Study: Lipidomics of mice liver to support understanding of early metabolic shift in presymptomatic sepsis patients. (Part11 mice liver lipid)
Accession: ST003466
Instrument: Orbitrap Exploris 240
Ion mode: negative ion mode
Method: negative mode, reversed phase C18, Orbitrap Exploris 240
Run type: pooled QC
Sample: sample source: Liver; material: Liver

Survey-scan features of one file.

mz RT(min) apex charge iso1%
1168.119 10.51 2.4e5 - -
256.317 10.51 2.4e5 - -
227.495 10.51 2.3e5 - -
1109.180 10.51 2.3e5 - -
1080.183 10.51 2.3e5 - -
837.535 10.51 2.0e5 - -
912.469 10.51 1.8e5 - -
1046.239 10.52 1.4e6 - -
902.513 10.52 1.2e6 1 55
1032.470 10.52 5.1e5 - -
851.510 10.52 4.4e5 1 37
1060.232 10.52 4.1e5 - -
881.523 10.52 3.2e5 - -
1100.458 10.52 2.5e5 - -
1006.244 10.52 2.4e5 - -
1126.171 10.53 1.2e6 - -
742.539 10.53 7.8e5 1 48
965.488 10.53 7.8e5 1 33
1028.143 10.53 6.1e5 - -
886.484 10.53 4.6e5 1 54
1094.441 10.53 3.2e5 - -
914.472 10.53 1.8e5 - -
1048.237 10.54 3.9e5 - -
1166.121 10.54 3.8e5 - -
1140.233 10.54 3.3e5 - -
970.501 10.54 2.9e5 1 72
1149.197 10.54 2.2e5 - -
1039.231 10.54 1.8e5 - -
1147.085 10.54 1.6e5 - -
1033.474 10.55 2.6e5 1 51
1110.181 10.55 1.8e5 - -
1062.231 10.56 2.6e5 1 60
918.487 10.56 2.5e5 - -
1123.136 10.56 2.4e5 - -
313.089 10.56 2.3e5 - -
1162.429 10.56 1.6e5 - -
1069.145 10.58 1.7e5 1 86
1027.167 10.59 1.1e6 - -
641.107 10.59 7.2e5 1 50
1145.199 10.59 6.6e5 1 110
802.127 10.59 2.7e5 - -
1067.219 10.60 2.9e5 1 92
891.177 10.60 2.7e5 - -
1165.122 10.61 3.3e5 - -
860.541 10.61 2.7e5 - -
945.182 10.61 2.6e5 1 64
1089.123 10.61 1.8e5 - -
1069.218 10.62 3.7e5 1 83
1081.177 10.62 2.5e5 1 88
1177.167 10.62 2.2e5 - -
801.126 10.62 2.1e5 - -
1164.204 10.62 1.8e5 1 77
922.512 10.62 1.7e5 - -
949.165 10.62 1.4e5 - -
879.126 10.63 3.0e5 1 51
1163.203 10.63 1.5e5 - -
1011.201 10.64 6.7e5 1 95
878.135 10.64 4.2e5 - -
943.185 10.64 2.7e5 1 69
1141.225 10.64 2.5e5 - -
803.104 10.65 6.3e5 1 71
876.145 10.65 6.2e5 - -
1004.167 10.65 1.5e5 - -
875.145 10.66 6.9e5 - -
1143.082 10.66 1.8e5 - -
584.526 10.67 2.2e5 - -
1129.112 10.67 1.7e5 1 75
877.140 10.68 5.3e5 - -
1144.083 10.68 2.2e5 1 63
1128.179 10.70 3.7e5 1 84
1142.083 10.70 2.5e5 - -
1003.168 10.70 2.1e5 - -
1001.171 10.70 1.8e5 1 78
1138.065 10.71 2.0e5 1 83
977.152 10.86 3.4e5 1 77
705.512 10.87 2.4e5 1 49
776.340 10.88 4.0e5 1 48
801.126 10.88 2.9e5 1 81
935.111 10.88 1.6e5 - -
786.370 10.89 2.4e5 1 48
207.976 10.89 1.7e5 - -
780.337 10.89 1.5e5 1 44
810.526 10.91 1.4e6 - -
743.139 10.91 1.1e6 1 65
872.496 10.91 8.5e5 1 44
878.513 10.91 4.4e5 - -
777.473 10.91 4.2e5 1 47
891.176 10.91 3.8e5 1 82
880.606 10.91 3.3e5 1 60
1008.471 10.91 2.4e5 1 55
1070.442 10.91 1.5e5 1 53
840.507 10.92 2.3e5 1 43
1201.118 10.92 2.0e5 1 56
494.245 10.92 1.9e5 - -
1199.119 10.92 1.8e5 1 91
1002.454 10.92 1.7e5 - -
826.500 10.92 1.6e5 1 82
1131.132 10.93 4.4e5 1 100
924.594 10.93 3.3e5 1 54
818.591 10.93 2.6e5 1 61
986.565 10.93 1.6e5 - -
862.485 10.93 1.4e5 1 57
936.112 10.93 1.4e5 - -
256.955 10.94 1.0e6 - -
811.529 10.94 6.5e5 1 31
940.484 10.94 5.1e5 1 45
1075.165 10.94 3.9e5 - -
800.497 10.94 2.9e5 1 45
879.516 10.94 2.3e5 - -
252.997 10.94 1.8e5 - -
953.122 10.95 9.6e5 1 86
493.242 10.95 6.9e5 - -
221.025 10.95 6.6e5 1 7
299.002 10.95 4.9e5 - -
346.018 10.95 3.2e5 1 14
228.960 10.95 1.9e5 - -
607.328 10.95 1.5e5 - -
904.511 10.95 1.4e5 - -
210.950 10.96 1.1e6 - -
1086.132 10.96 1.9e5 - -
1071.167 10.97 1.0e6 1 103
341.049 10.97 3.3e5 - -
1088.158 10.97 2.6e5 - -
1076.164 10.98 1.9e5 - -
750.544 10.99 4.6e5 - -
1139.154 10.99 4.1e5 1 102
1063.137 10.99 3.4e5 1 66
221.842 10.99 3.0e5 - -
1062.138 10.99 2.6e5 - -
774.544 11.00 6.7e5 1 48
1061.138 11.00 2.4e5 - -
769.557 11.00 2.1e5 1 39
1089.160 11.01 2.6e5 1 97
1113.137 11.01 1.5e5 - -
751.547 11.03 2.1e5 - -
219.845 11.04 4.1e5 - -
215.868 11.06 2.4e5 - -
239.949 11.06 2.0e5 - -
225.897 11.06 1.9e5 - -
217.866 11.06 1.8e5 - -
229.921 11.06 1.6e5 - -
790.596 11.09 1.7e5 1 49
1196.032 11.13 1.5e5 - -
1187.136 11.15 3.0e5 1 104
1198.030 11.16 2.1e5 1 79
804.553 11.19 2.3e5 - -
844.607 11.22 1.5e5 - -
868.607 11.23 2.6e5 1 52
1071.168 11.29 4.4e5 1 94
977.153 11.38 1.5e6 1 85
861.184 11.38 2.7e5 1 84
988.047 11.41 8.3e5 1 67
986.049 11.41 6.8e5 1 76
949.158 11.41 3.4e5 1 88
815.178 11.41 2.4e5 1 79
976.019 11.41 1.5e5 1 77
998.076 11.42 4.0e5 1 49
996.077 11.42 3.4e5 1 94
978.019 11.42 2.5e5 1 69
780.555 11.57 3.5e5 - -
893.155 11.58 1.6e5 1 81
781.558 11.61 1.8e5 1 28
1139.153 11.67 1.5e5 1 104
1063.137 11.68 1.6e5 - -
1113.136 11.68 1.4e5 - -
844.607 11.70 4.4e5 1 52
1114.138 11.71 1.9e5 - -
792.554 11.73 3.8e5 1 48
1026.162 11.78 1.3e6 1 92
768.554 11.78 8.8e5 1 53
1189.135 11.78 1.9e5 1 59
1187.136 11.78 1.8e5 - -
955.121 11.80 2.0e5 1 51
1188.136 11.82 1.8e5 - -
1231.193 11.90 1.6e5 1 94
1117.211 11.90 1.5e5 - -
750.544 11.94 6.7e5 1 48
882.622 11.94 1.6e5 1 62
1116.212 11.94 1.5e5 - -
1094.201 11.97 1.5e5 - -
249.978 11.99 3.3e5 - -
235.926 11.99 2.8e5 - -
207.837 11.99 2.7e5 - -
205.840 11.99 2.6e5 - -
239.949 11.99 1.9e5 - -
225.897 11.99 1.5e5 - -
804.631 12.01 1.9e5 1 33
829.644 12.02 4.5e5 1 53
1057.225 12.02 1.6e5 - -
1058.225 12.03 1.9e5 1 85
803.628 12.04 3.9e5 - -
1099.170 12.04 2.8e5 1 94
803.104 12.04 1.5e5 - -
203.087 12.04 1.5e5 - -
875.145 12.05 2.3e5 - -
1103.086 12.06 1.7e5 - -
1127.169 12.07 8.3e5 1 98
965.195 12.07 7.0e5 1 88
1001.172 12.07 6.3e5 1 90
1079.188 12.07 6.0e5 1 81
